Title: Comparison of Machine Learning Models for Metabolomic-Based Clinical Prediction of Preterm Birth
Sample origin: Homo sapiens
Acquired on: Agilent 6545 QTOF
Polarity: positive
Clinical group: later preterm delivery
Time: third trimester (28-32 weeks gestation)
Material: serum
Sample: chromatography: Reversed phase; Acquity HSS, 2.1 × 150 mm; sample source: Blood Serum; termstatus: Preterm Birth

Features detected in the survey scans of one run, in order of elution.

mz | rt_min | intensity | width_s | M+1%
158.048 | 4.00 | 1.6e3 | 4 | -
839.450 | 4.01 | 1.3e3 | 19 | 48
137.535 | 4.01 | 1.2e3 | 3 | -
601.319 | 4.01 | 1.2e3 | 5 | 29
557.293 | 4.01 | 1.1e3 | 18 | -
113.096 | 4.01 | 8.1e2 | 4 | -
199.058 | 4.01 | 1.7e3 | 4 | -
305.147 | 4.01 | 1.5e3 | 3 | -
560.311 | 4.01 | 9.5e2 | 7 | -
179.068 | 4.02 | 4.0e3 | 4 | 9
728.382 | 4.02 | 2.0e3 | 6 | 44
255.120 | 4.02 | 1.3e3 | 11 | -
390.247 | 4.02 | 2.6e3 | 3 | 18
363.161 | 4.02 | 1.5e3 | 3 | -
290.159 | 4.02 | 1.4e3 | 4 | -
261.065 | 4.02 | 7.0e2 | 8 | -
444.245 | 4.02 | 6.8e2 | 22 | -
265.104 | 4.02 | 6.7e2 | 8 | -
301.151 | 4.02 | 6.7e2 | 4 | -
253.104 | 4.03 | 2.3e3 | 4 | 13
386.203 | 4.03 | 2.0e3 | 14 | -
612.335 | 4.03 | 1.3e3 | 15 | -
307.162 | 4.03 | 7.9e2 | 5 | -
700.387 | 4.03 | 4.7e3 | 13 | 31
180.100 | 4.03 | 1.3e3 | 7 | -
196.058 | 4.04 | 2.3e3 | 3 | -
667.377 | 4.04 | 1.5e3 | 8 | -
251.088 | 4.04 | 9.5e2 | 4 | -
147.031 | 4.05 | 9.5e2 | 50 | -
190.084 | 4.05 | 8.3e2 | 3 | -
174.112 | 4.05 | 6.3e2 | 3 | -
213.073 | 4.06 | 3.1e3 | 3 | -
524.283 | 4.06 | 2.1e3 | 8 | -
463.289 | 4.06 | 9.3e2 | 9 | 33
308.688 | 4.07 | 1.1e3 | 11 | 44
542.301 | 4.08 | 2.3e3 | 21 | -
100.076 | 4.08 | 2.2e3 | 8 | -
293.185 | 4.08 | 2.0e3 | 3 | 20
616.369 | 4.08 | 1.8e3 | 11 | -
525.284 | 4.08 | 7.0e2 | 8 | -
211.058 | 4.08 | 2.2e3 | 3 | -
155.107 | 4.08 | 9.3e2 | 4 | -
366.237 | 4.09 | 4.4e3 | 3 | 21
169.085 | 4.09 | 1.1e3 | 6 | -
97.065 | 4.09 | 1.1e3 | 9 | -
753.449 | 4.09 | 7.6e2 | 2 | 48
243.120 | 4.09 | 4.5e3 | 4 | 13
275.080 | 4.09 | 1.7e3 | 5 | -
595.327 | 4.09 | 8.8e2 | 16 | -
331.135 | 4.09 | 6.9e2 | 4 | -
95.086 | 4.10 | 1.1e3 | 7 | -
128.107 | 4.10 | 6.5e2 | 3 | -
185.079 | 4.10 | 4.4e3 | 5 | 8
259.115 | 4.10 | 2.9e3 | 5 | 11
115.041 | 4.10 | 1.4e3 | 5 | -
211.144 | 4.10 | 1.2e3 | 4 | -
127.039 | 4.10 | 1.0e3 | 4 | -
167.032 | 4.10 | 6.8e2 | 4 | -
219.099 | 4.10 | 6.3e2 | 3 | -
640.361 | 4.11 | 3.7e3 | 12 | 19
594.324 | 4.11 | 2.7e3 | 14 | -
654.347 | 4.11 | 2.5e3 | 5 | -
113.024 | 4.11 | 7.9e2 | 4 | -
441.246 | 4.12 | 2.2e3 | 5 | -
316.686 | 4.12 | 8.9e2 | 5 | -
317.206 | 4.12 | 4.3e3 | 3 | 15
255.084 | 4.12 | 2.1e3 | 4 | -
289.152 | 4.12 | 1.1e3 | 19 | -
335.659 | 4.12 | 8.6e2 | 5 | 38
177.050 | 4.12 | 6.5e2 | 4 | -
617.371 | 4.12 | 6.4e2 | 13 | -
127.056 | 4.13 | 1.2e3 | 3 | -
632.363 | 4.13 | 1.2e3 | 5 | 34
289.125 | 4.13 | 9.9e2 | 4 | -
227.125 | 4.13 | 9.9e2 | 5 | -
161.560 | 4.13 | 7.6e2 | 3 | -
116.107 | 4.13 | 1.2e3 | 3 | -
398.204 | 4.13 | 7.9e2 | 13 | -
215.091 | 4.13 | 6.9e2 | 4 | -
472.241 | 4.14 | 7.6e2 | 7 | -
126.091 | 4.14 | 6.8e2 | 4 | -
186.069 | 4.14 | 1.4e3 | 3 | -
129.091 | 4.14 | 1.0e3 | 3 | -
188.068 | 4.14 | 6.8e2 | 4 | -
202.084 | 4.15 | 2.1e3 | 3 | -
241.104 | 4.15 | 4.2e3 | 4 | 13
163.073 | 4.15 | 3.4e3 | 3 | -
183.033 | 4.15 | 7.8e2 | 4 | -
371.226 | 4.15 | 6.7e2 | 3 | -
201.110 | 4.16 | 1.5e3 | 4 | -
141.091 | 4.16 | 1.1e3 | 4 | -
112.533 | 4.16 | 7.0e2 | 5 | -
245.185 | 4.17 | 3.2e3 | 3 | 12
391.201 | 4.17 | 2.4e3 | 4 | 41
221.128 | 4.17 | 2.4e3 | 3 | -
263.138 | 4.17 | 1.9e3 | 4 | -
189.050 | 4.17 | 1.7e3 | 3 | -
99.080 | 4.17 | 7.3e2 | 4 | -
305.147 | 4.17 | 7.2e2 | 4 | -
753.450 | 4.17 | 2.6e3 | 2 | 40
127.074 | 4.17 | 1.2e3 | 11 | -
202.596 | 4.17 | 1.1e3 | 3 | -
455.230 | 4.17 | 6.5e2 | 4 | 48
253.154 | 4.18 | 1.4e3 | 3 | -
257.099 | 4.18 | 1.0e3 | 4 | -
200.164 | 4.18 | 9.2e2 | 4 | -
114.128 | 4.19 | 3.4e3 | 3 | -
165.052 | 4.19 | 1.7e3 | 3 | -
627.353 | 4.19 | 1.2e3 | 24 | -
105.033 | 4.19 | 1.1e3 | 4 | -
509.272 | 4.19 | 9.7e2 | 19 | -
207.101 | 4.19 | 8.9e2 | 3 | -
445.247 | 4.19 | 7.4e2 | 4 | 61
180.065 | 4.19 | 7.4e2 | 3 | -
275.138 | 4.19 | 7.3e2 | 4 | -
333.148 | 4.19 | 2.7e3 | 4 | 17
125.060 | 4.19 | 6.9e2 | 5 | -
550.259 | 4.20 | 8.8e2 | 3 | 62
135.081 | 4.20 | 7.0e2 | 3 | -
197.115 | 4.20 | 2.9e3 | 5 | 16
291.167 | 4.20 | 1.9e3 | 5 | 14
345.178 | 4.20 | 1.5e3 | 4 | -
372.497 | 4.20 | 9.6e2 | 3 | 51
654.371 | 4.20 | 8.4e2 | 17 | -
497.272 | 4.22 | 2.2e3 | 23 | -
193.143 | 4.22 | 2.7e3 | 6 | -
364.221 | 4.22 | 1.6e3 | 14 | -
294.085 | 4.22 | 1.3e3 | 5 | -
407.187 | 4.22 | 9.7e2 | 3 | -
116.550 | 4.22 | 7.8e2 | 5 | -
136.562 | 4.22 | 6.8e2 | 5 | -
148.562 | 4.23 | 1.5e3 | 3 | -
301.094 | 4.23 | 9.2e2 | 3 | -
285.130 | 4.23 | 8.1e2 | 8 | -
123.081 | 4.23 | 2.5e3 | 4 | -
778.445 | 4.23 | 9.3e2 | 13 | -
659.361 | 4.23 | 9.2e2 | 5 | -
450.212 | 4.23 | 7.8e2 | 4 | -
670.376 | 4.24 | 3.5e3 | 15 | 35
362.240 | 4.24 | 2.7e3 | 3 | 23
235.094 | 4.24 | 2.2e3 | 5 | 16
311.885 | 4.24 | 1.6e3 | 3 | 31
402.862 | 4.24 | 1.6e3 | 3 | 80
278.099 | 4.24 | 1.2e3 | 6 | -
513.302 | 4.24 | 9.8e2 | 3 | -
287.143 | 4.24 | 8.2e2 | 7 | -
811.456 | 4.24 | 4.6e3 | 12 | 36
614.781 | 4.24 | 4.0e3 | 3 | 62
626.351 | 4.24 | 4.0e3 | 20 | -
415.512 | 4.24 | 3.9e3 | 3 | 65
622.763 | 4.24 | 1.4e3 | 3 | 66
610.319 | 4.24 | 1.3e3 | 6 | 33
625.771 | 4.24 | 1.1e3 | 3 | 70
129.091 | 4.24 | 1.0e3 | 3 | -
714.401 | 4.24 | 8.1e2 | 16 | -
364.723 | 4.24 | 7.2e2 | 14 | 39
724.405 | 4.24 | 6.7e2 | 13 | -
361.152 | 4.25 | 2.1e3 | 5 | 18
312.137 | 4.25 | 1.1e3 | 3 | -
654.346 | 4.25 | 9.2e2 | 2 | -
353.489 | 4.25 | 7.7e2 | 3 | 58
797.439 | 4.25 | 7.3e2 | 6 | 40
217.098 | 4.25 | 6.9e2 | 4 | -
521.748 | 4.25 | 6.7e2 | 3 | 49
498.275 | 4.25 | 6.4e2 | 24 | -
635.351 | 4.26 | 2.8e3 | 6 | 42
950.518 | 4.26 | 1.1e3 | 12 | 52
253.141 | 4.26 | 8.5e2 | 3 | -
175.073 | 4.26 | 6.3e2 | 7 | -
348.150 | 4.27 | 3.8e3 | 3 | -
229.104 | 4.27 | 3.1e3 | 7 | -
694.790 | 4.27 | 2.9e3 | 3 | 64
326.141 | 4.27 | 1.5e3 | 4 | 28
727.436 | 4.27 | 1.0e3 | 11 | 43
651.274 | 4.27 | 9.8e2 | 3 | 76
705.780 | 4.27 | 9.3e2 | 4 | 66
669.364 | 4.27 | 8.0e2 | 9 | -
708.788 | 4.27 | 7.5e2 | 4 | 74
889.513 | 4.27 | 7.4e2 | 12 | -
347.899 | 4.27 | 4.9e3 | 4 | 28
643.291 | 4.27 | 2.6e3 | 3 | 65
697.798 | 4.27 | 2.3e3 | 3 | 63
326.391 | 4.27 | 8.2e2 | 4 | -
458.206 | 4.27 | 7.9e2 | 3 | 60
468.853 | 4.27 | 7.5e2 | 4 | 79
434.519 | 4.28 | 2.6e3 | 4 | 67
203.139 | 4.28 | 2.4e3 | 4 | -
421.870 | 4.28 | 1.7e3 | 3 | 72
179.154 | 4.28 | 1.6e3 | 4 | -
303.155 | 4.28 | 1.6e3 | 3 | -
654.282 | 4.28 | 6.4e2 | 3 | 70
743.429 | 4.28 | 6.2e2 | 9 | -
765.415 | 4.28 | 4.9e3 | 7 | 34
520.229 | 4.28 | 3.9e3 | 3 | 87
779.839 | 4.28 | 3.4e3 | 3 | 81
394.415 | 4.28 | 2.7e3 | 3 | 30
668.362 | 4.28 | 2.0e3 | 9 | -
394.666 | 4.28 | 1.8e3 | 4 | -
723.403 | 4.28 | 1.5e3 | 11 | -
162.128 | 4.28 | 1.1e3 | 4 | -
